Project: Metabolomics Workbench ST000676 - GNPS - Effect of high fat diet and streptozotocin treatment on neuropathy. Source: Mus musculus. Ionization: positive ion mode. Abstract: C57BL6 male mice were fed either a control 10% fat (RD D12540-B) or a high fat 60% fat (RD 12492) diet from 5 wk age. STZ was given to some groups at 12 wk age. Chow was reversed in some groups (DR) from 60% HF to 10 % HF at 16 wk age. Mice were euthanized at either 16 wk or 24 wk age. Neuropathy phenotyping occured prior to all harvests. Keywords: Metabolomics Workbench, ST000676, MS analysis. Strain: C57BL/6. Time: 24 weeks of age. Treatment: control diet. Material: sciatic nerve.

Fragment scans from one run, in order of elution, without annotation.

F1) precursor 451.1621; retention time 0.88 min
451.1657 100
434.1798 7
433.1550 9
395.1015 20
387.1925 7
377.0914 8
339.0410 2
331.1301 17
321.0292 2
313.1209 2
275.0664 2
231.0784 1
227.0463 1
175.0159 5
165.0307 2
147.0204 1
120.0892 1
119.0857 2

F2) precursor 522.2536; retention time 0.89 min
522.2485 66
505.2220 67
460.1831 7
449.1496 100
437.1909 11
393.0850 38
385.1641 20
337.0240 8
279.1591 4
265.1080 11
260.9975 5
119.0472 7
105.0701 10

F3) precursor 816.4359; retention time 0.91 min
816.4319 52
662.6204 4
631.5713 13
474.2843 7
432.2397 33
415.2128 100
402.2273 32
385.2040 40
281.1416 10
251.1291 52
133.0635 8
119.0848 6

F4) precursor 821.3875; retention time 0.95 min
821.3879 62
479.2410 8
453.1674 5
437.1917 100
407.1815 100

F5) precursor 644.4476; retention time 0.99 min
644.4559 88
366.1377 10
365.1349 7
230.2469 100

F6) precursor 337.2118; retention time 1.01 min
337.2125 100
319.2603 7
279.0935 6
216.9424 3
187.1117 5
159.1177 3
133.0642 11
59.0622 69

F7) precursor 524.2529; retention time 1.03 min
507.2278 13
451.1646 100
395.0993 29
377.0882 6
331.1308 10

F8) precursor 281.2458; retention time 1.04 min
281.2482 41
263.2356 10
245.2257 9
207.0917 20
205.0889 5
198.0848 4
151.0274 100
150.0264 79
149.0233 61
135.0790 6
133.0646 8
122.0301 5
121.0281 6
107.0879 4

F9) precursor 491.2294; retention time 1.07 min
491.2350 100
489.6685 3
432.2217 6
430.9096 1
414.2003 2
409.1859 3
371.1953 2
359.1945 1
257.1089 2
108.0833 2
86.0332 2
85.0267 2
59.0678 3
59.0608 11

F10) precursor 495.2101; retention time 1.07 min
495.2129 100
477.3122 3
437.1941 3
435.1579 6
413.2609 1
391.2236 1
374.9332 1
361.0882 1
337.1098 1
185.0741 6
184.0710 19
124.9966 1
59.0620 1

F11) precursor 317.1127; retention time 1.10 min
317.1140 78
300.2604 51
299.2692 5
299.2533 7
282.2494 100
281.2473 17
264.2390 14
256.9631 13
254.2574 6
246.2287 10
245.2230 4
236.2406 5
213.2361 5
212.2403 4

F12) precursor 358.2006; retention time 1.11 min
358.1994 100
341.2707 8
341.2166 3
341.1838 4
341.0925 58
323.2654 6
313.1455 33
309.2451 4
309.2331 6
309.2067 6
285.1153 6
281.2317 5
263.2280 3
256.9640 31
214.9530 2
205.0828 7
191.1398 3
173.1330 9
152.0560 3
149.0204 9
119.0875 4
91.0576 8
60.0667 3
59.0625 7

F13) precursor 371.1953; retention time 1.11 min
371.1957 100
268.2598 6
185.1314 6
157.1006 8
59.0622 86

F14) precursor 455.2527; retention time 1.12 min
455.2516 100
314.2411 3
283.2754 2
59.0620 40

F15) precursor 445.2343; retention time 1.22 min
445.2384 100
428.3092 16
428.2111 2
400.3153 2
400.2964 3
400.2628 15
400.2328 1
399.2585 1
386.2495 1
385.2003 2
369.1669 3
341.9721 2
325.1790 1
316.1789 4
315.1921 4
300.1619 3
299.1518 3
296.9939 1
220.9690 3
204.9495 1
186.1187 1
185.1111 2
120.0824 5
119.0821 1
101.0955 1
59.0623 20

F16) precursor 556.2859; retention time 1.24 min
556.2847 100
539.4277 4
522.2878 8
496.3388 2
496.2759 7
496.2400 3
496.1875 2
496.1649 4
495.2263 2
437.2243 3
415.2785 13
415.2540 3
414.1550 3
398.1562 10
397.1580 2
397.1378 6
380.1609 5
380.1457 13
371.2283 15
369.1625 2
354.1315 3
336.1544 2
327.2030 3
285.0592 7
273.1324 13
266.1456 4
257.1367 31
228.1353 6
185.0795 7
177.1089 2
171.0612 3
157.0511 3
144.0400 3
133.0832 4
125.0937 2
124.0202 3

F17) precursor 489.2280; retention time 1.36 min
489.2243 100
472.2758 13
471.2602 1
431.1657 1
426.2421 1
416.2150 7
415.2084 3
310.1761 2
281.1392 1
250.1121 6
249.1135 7
233.1176 2
232.1112 1
231.1074 1
135.0811 2
134.0666 2
133.0625 4
120.0878 2
119.0842 4
105.0711 2
59.0623 23

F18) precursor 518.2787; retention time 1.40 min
518.2800 100
516.6930 4
501.2422 5
483.3691 4
477.1397 2
459.2647 2
459.2417 15
427.2136 3
415.2061 8
398.2029 3
327.1329 2
313.2797 8
159.0604 5
146.9833 6
119.0830 3
88.1116 45

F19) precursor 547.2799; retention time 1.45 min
547.2749 100
545.6660 1
530.3779 13
530.2565 1
529.3672 2
503.0333 1
486.2088 2
460.2397 1
442.2303 1
435.1812 1
427.1663 1
427.1192 1
413.1953 1
404.2362 1
403.2342 1
383.1413 4
336.2667 2
292.2354 1
291.2354 1
248.2100 1
247.2050 1
207.9982 1
185.0724 1
184.0726 4
177.1154 1
133.0856 2
119.0852 4
89.0608 1
59.0623 8

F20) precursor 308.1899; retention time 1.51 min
291.2495 17
291.1855 9
285.1788 10
273.2229 9
273.1456 19
267.1636 100
252.1961 16
165.1037 14
151.0926 6

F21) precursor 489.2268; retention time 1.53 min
489.2274 100
487.7206 1
472.2950 3
472.2642 5
471.3045 2
454.3413 1
446.2318 1
431.1681 4
431.1543 1
429.1907 3
429.1461 6
416.2193 7
415.2199 1
383.1477 2
383.1367 4
369.1701 10
341.1253 1
249.1080 7
211.1263 1
211.0668 1
211.0576 1
209.1360 1
137.0567 1
135.0819 2
133.0616 2
120.0898 3
119.0862 4
119.0492 4
113.0638 1
105.0687 17
74.0981 1
59.0625 6

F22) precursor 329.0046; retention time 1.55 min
329.0034 100
312.3234 6
270.1466 6
269.2578 37
269.1808 15
269.1546 6
255.1249 19
253.2560 8
253.0047 8
252.9936 37
250.9984 32
226.2538 25
203.1752 5
187.1081 17
186.1004 7
176.9878 12
174.9977 17
174.9842 17
138.0618 4
133.0631 8
121.1014 7
101.1153 5
98.9832 77
59.0615 21

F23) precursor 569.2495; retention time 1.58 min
569.2498 100
552.3494 2
552.3112 3
525.1944 1
510.2572 2
509.2178 1
496.3312 3
465.1370 2
301.1397 1
230.2508 1
184.0732 4
133.0802 1
88.1176 1
59.0609 2

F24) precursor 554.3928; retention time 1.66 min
554.3925 15
496.3393 100
478.3270 7
184.0726 11

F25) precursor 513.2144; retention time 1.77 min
513.2109 60
496.3929 6
457.1500 100
328.2039 6
327.1999 7
250.9844 11

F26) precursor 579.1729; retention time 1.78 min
579.1651 33
549.1537 11
519.2593 29
458.2085 20
457.1989 5
301.1410 100

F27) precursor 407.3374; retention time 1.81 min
407.3362 100
349.1929 18
347.1813 13
301.1313 29
265.2017 12
239.1463 77
177.1109 18
155.0124 25
149.0177 26
133.0853 39
129.1008 34
89.0572 24
88.1140 21

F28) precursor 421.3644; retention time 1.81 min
421.3610 100
404.3526 3
403.2153 3
361.1770 1
361.1556 8
338.9565 4
326.0554 5
305.1480 5
269.9786 3
256.9612 2
249.0233 2
231.0107 5
199.1519 3
143.1210 2
143.1109 1
109.0744 1
59.0657 8
59.0596 7

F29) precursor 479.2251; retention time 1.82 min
437.1744 100
436.1739 24
381.1060 11
380.0981 7
339.2840 16
231.0081 18
230.0035 16
229.0029 35
185.0490 14
184.0404 9
183.0399 13
167.0372 7
147.0203 6

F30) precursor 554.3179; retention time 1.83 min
554.3224 64
518.2605 16
513.2224 15
513.2035 5
496.3389 100
481.2985 4
457.2015 14
457.1499 26
413.3084 8
184.0723 10
